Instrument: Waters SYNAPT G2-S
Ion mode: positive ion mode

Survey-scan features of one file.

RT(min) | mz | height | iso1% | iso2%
12.18 | 329.230 | 2.1e2 | - | -
12.18 | 195.123 | 2.0e2 | - | -
12.18 | 273.092 | 2.0e2 | - | -
12.18 | 319.224 | 1.9e2 | - | -
12.18 | 385.296 | 1.9e2 | - | -
12.18 | 191.103 | 1.8e2 | - | -
12.18 | 181.097 | 1.5e2 | - | -
12.18 | 207.123 | 1.4e2 | - | -
12.18 | 275.162 | 1.3e2 | - | -
12.18 | 166.134 | 1.2e2 | - | -
12.24 | 360.248 | 5.9e2 | - | -
12.24 | 225.109 | 1.6e2 | - | -
12.24 | 172.155 | 1.1e2 | - | -
12.32 | 136.020 | 2.8e2 | - | -
12.32 | 325.271 | 2.6e2 | - | -
12.32 | 180.102 | 2.4e2 | - | -
12.32 | 221.075 | 1.9e2 | - | -
12.32 | 151.098 | 1.8e2 | - | -
12.32 | 180.081 | 1.8e2 | - | -
12.32 | 368.424 | 1.7e2 | - | -
12.37 | 134.070 | 2.0e2 | - | -
12.37 | 237.167 | 1.9e2 | - | -
12.37 | 171.064 | 1.4e2 | - | -
12.37 | 165.049 | 1.3e2 | - | -
12.45 | 213.108 | 4.9e2 | - | -
12.45 | 150.091 | 3.2e2 | - | -
12.45 | 153.114 | 2.7e2 | - | -
12.45 | 130.160 | 2.6e2 | - | -
12.45 | 262.111 | 2.1e2 | - | -
12.45 | 214.112 | 2.1e2 | - | -
12.45 | 399.307 | 2.0e2 | - | -
12.45 | 164.107 | 2.0e2 | - | -
12.45 | 239.129 | 1.9e2 | - | -
12.45 | 220.146 | 1.7e2 | - | -
12.51 | 136.113 | 6.1e2 | - | -
12.51 | 285.205 | 3.0e2 | - | -
12.51 | 327.251 | 2.6e2 | - | -
12.51 | 151.087 | 2.5e2 | - | -
12.51 | 289.125 | 2.5e2 | - | -
12.51 | 174.103 | 2.3e2 | - | -
12.51 | 262.182 | 2.0e2 | - | -
12.51 | 146.979 | 1.7e2 | - | -
12.51 | 183.112 | 1.6e2 | - | -
12.51 | 171.120 | 1.5e2 | - | -
12.51 | 280.193 | 1.5e2 | - | -
12.51 | 138.055 | 1.4e2 | - | -
12.56 | 163.098 | 5.3e2 | - | -
12.56 | 421.235 | 4.2e2 | - | -
12.56 | 151.124 | 3.5e2 | - | -
12.56 | 165.139 | 3.4e2 | - | -
12.56 | 287.146 | 3.2e2 | - | -
12.56 | 259.115 | 2.8e2 | - | -
12.56 | 175.123 | 2.6e2 | - | -
12.56 | 291.193 | 2.5e2 | - | -
12.56 | 329.158 | 2.2e2 | - | -
12.56 | 221.163 | 1.9e2 | - | -
12.56 | 252.125 | 1.7e2 | - | -
12.56 | 259.154 | 1.7e2 | - | -
12.56 | 272.191 | 1.4e2 | - | -
12.64 | 578.521 | 2.1e3 | - | -
12.64 | 165.103 | 3.4e2 | - | -
12.64 | 201.112 | 3.3e2 | - | -
12.64 | 191.130 | 2.8e2 | - | -
12.64 | 235.128 | 2.0e2 | - | -
12.64 | 126.067 | 2.0e2 | - | -
12.64 | 107.967 | 1.7e2 | - | -
12.70 | 150.104 | 4.8e2 | - | -
12.70 | 800.418 | 4.3e2 | - | -
12.70 | 299.181 | 3.0e2 | - | -
12.70 | 249.149 | 2.9e2 | - | -
12.70 | 166.122 | 2.3e2 | - | -
12.70 | 263.126 | 2.3e2 | - | -
12.70 | 299.146 | 2.3e2 | - | -
12.70 | 241.179 | 2.1e2 | - | -
12.70 | 220.108 | 1.8e2 | - | -
12.70 | 262.132 | 1.3e2 | - | -
12.78 | 745.593 | 5.8e2 | - | -
12.78 | 341.263 | 3.6e2 | - | -
12.78 | 207.111 | 3.2e2 | - | -
12.78 | 166.109 | 2.9e2 | - | -
12.78 | 703.543 | 2.7e2 | - | -
12.78 | 187.098 | 2.6e2 | - | -
12.78 | 190.109 | 2.3e2 | - | -
12.78 | 552.506 | 1.8e2 | - | -
12.78 | 180.068 | 1.7e2 | - | -
12.78 | 113.072 | 1.4e2 | - | -
12.78 | 152.107 | 1.2e2 | - | -
12.83 | 317.122 | 3.6e2 | - | -
12.83 | 134.071 | 3.0e2 | - | -
12.83 | 126.078 | 2.3e2 | - | -
12.83 | 200.238 | 2.0e2 | - | -
12.83 | 206.191 | 2.0e2 | - | -
12.83 | 227.123 | 2.0e2 | - | -
12.83 | 172.112 | 1.6e2 | - | -
12.83 | 717.560 | 1.4e2 | - | -
12.83 | 311.149 | 1.3e2 | - | -
12.91 | 663.452 | 1.8e3 | - | -
12.91 | 261.146 | 4.3e2 | - | -
12.91 | 309.202 | 3.8e2 | - | -
12.91 | 136.023 | 3.3e2 | - | -
12.91 | 385.291 | 3.0e2 | - | -
12.91 | 279.157 | 2.8e2 | - | -
12.91 | 219.110 | 1.8e2 | - | -
12.91 | 361.143 | 1.3e2 | - | -
12.91 | 309.164 | 1.1e2 | - | -
12.97 | 231.137 | 3.6e2 | - | -
12.97 | 226.159 | 2.6e2 | - | -
12.97 | 155.155 | 2.4e2 | - | -
12.97 | 824.758 | 2.2e2 | - | -
12.97 | 329.211 | 2.2e2 | - | -
12.97 | 338.341 | 1.3e2 | - | -
13.02 | 771.605 | 4.4e2 | 78 | -
13.02 | 399.251 | 2.2e2 | - | -
13.02 | 192.139 | 1.9e2 | - | -
13.02 | 130.067 | 1.8e2 | - | -
13.02 | 163.087 | 1.8e2 | - | -
13.02 | 336.130 | 1.7e2 | - | -
13.02 | 149.071 | 1.7e2 | - | -
13.02 | 297.169 | 1.6e2 | - | -
13.02 | 178.098 | 1.5e2 | - | -
13.10 | 165.114 | 9.0e2 | - | -
13.10 | 139.123 | 2.1e2 | - | -
13.10 | 265.142 | 2.1e2 | - | -
13.10 | 194.131 | 1.6e2 | - | -
13.16 | 158.097 | 6.9e2 | - | -
13.16 | 102.128 | 3.5e2 | - | -
13.16 | 313.234 | 3.1e2 | - | -
13.16 | 250.178 | 2.2e2 | - | -
13.16 | 167.080 | 2.1e2 | - | -
13.16 | 335.219 | 2.1e2 | - | -
13.16 | 769.589 | 1.7e2 | - | -
13.23 | 273.167 | 2.1e3 | - | -
13.23 | 339.158 | 1.4e3 | - | -
13.23 | 360.243 | 1.2e3 | - | -
13.23 | 184.889 | 8.1e2 | - | -
13.23 | 231.122 | 7.5e2 | - | -
13.23 | 341.267 | 6.5e2 | - | -
13.23 | 355.284 | 5.8e2 | - | -
13.23 | 350.255 | 5.7e2 | - | -
13.23 | 166.098 | 5.2e2 | - | -
13.23 | 258.280 | 4.9e2 | - | -
13.23 | 329.229 | 4.9e2 | - | -
13.23 | 361.148 | 4.8e2 | - | -
13.23 | 366.138 | 3.2e2 | - | -
13.29 | 216.923 | 1.9e3 | - | -
13.29 | 194.118 | 1.5e3 | - | -
13.29 | 148.088 | 9.9e2 | - | -
13.29 | 107.968 | 8.0e2 | - | -
13.29 | 336.194 | 4.3e2 | - | -
13.29 | 177.114 | 3.6e2 | - | -
13.37 | 103.956 | 2.3e3 | - | -
13.37 | 105.954 | 8.1e2 | - | -
13.37 | 146.981 | 7.7e2 | - | -
13.43 | 121.959 | 1.8e3 | - | -
13.43 | 149.953 | 1.5e3 | - | -
13.43 | 144.983 | 1.3e3 | - | -
13.43 | 134.943 | 1.3e3 | - | -
13.43 | 156.891 | 1.0e3 | - | -
13.43 | 137.965 | 9.5e2 | - | -
13.43 | 240.881 | 9.2e2 | 25 | -
13.43 | 160.950 | 8.9e2 | - | -
13.43 | 133.064 | 7.9e2 | - | -
13.43 | 125.964 | 6.6e2 | - | -
13.49 | 108.962 | 2.1e3 | - | -
13.49 | 109.970 | 1.3e3 | - | -
13.49 | 122.965 | 1.1e3 | - | -
13.49 | 197.917 | 5.5e2 | - | -
13.57 | 212.920 | 2.5e2 | - | -
13.62 | 116.976 | 1.0e3 | - | -
13.62 | 186.901 | 3.0e2 | - | -
13.62 | 220.111 | 2.9e2 | - | -
13.62 | 261.131 | 2.7e2 | - | -
13.70 | 111.969 | 9.9e2 | - | -
13.70 | 162.938 | 5.5e2 | - | -
13.70 | 239.958 | 5.2e2 | - | -
13.70 | 115.980 | 4.3e2 | - | -
13.70 | 160.965 | 3.9e2 | - | -
13.70 | 243.884 | 1.8e2 | - | -
13.76 | 247.892 | 9.5e2 | - | -
13.76 | 219.898 | 7.6e2 | - | -
13.76 | 101.941 | 6.6e2 | - | -
13.76 | 193.932 | 6.1e2 | - | -
13.76 | 258.886 | 4.6e2 | - | -
13.76 | 139.964 | 3.1e2 | - | -
13.76 | 127.979 | 2.9e2 | - | -
13.76 | 246.862 | 2.1e2 | - | -
13.84 | 172.977 | 1.1e3 | - | -
13.84 | 131.951 | 1.0e3 | - | -
13.84 | 251.907 | 8.0e2 | - | -
13.84 | 252.898 | 6.9e2 | - | -
13.84 | 206.949 | 5.0e2 | - | -
13.84 | 192.939 | 4.2e2 | - | -
13.84 | 269.878 | 3.9e2 | - | -
13.84 | 146.953 | 3.8e2 | - | -
13.84 | 348.885 | 3.8e2 | - | -
13.84 | 183.915 | 3.5e2 | - | -
13.84 | 149.927 | 3.4e2 | - | -
13.84 | 185.894 | 2.6e2 | - | -
13.84 | 145.930 | 2.5e2 | - | -
13.84 | 103.009 | 2.3e2 | - | -
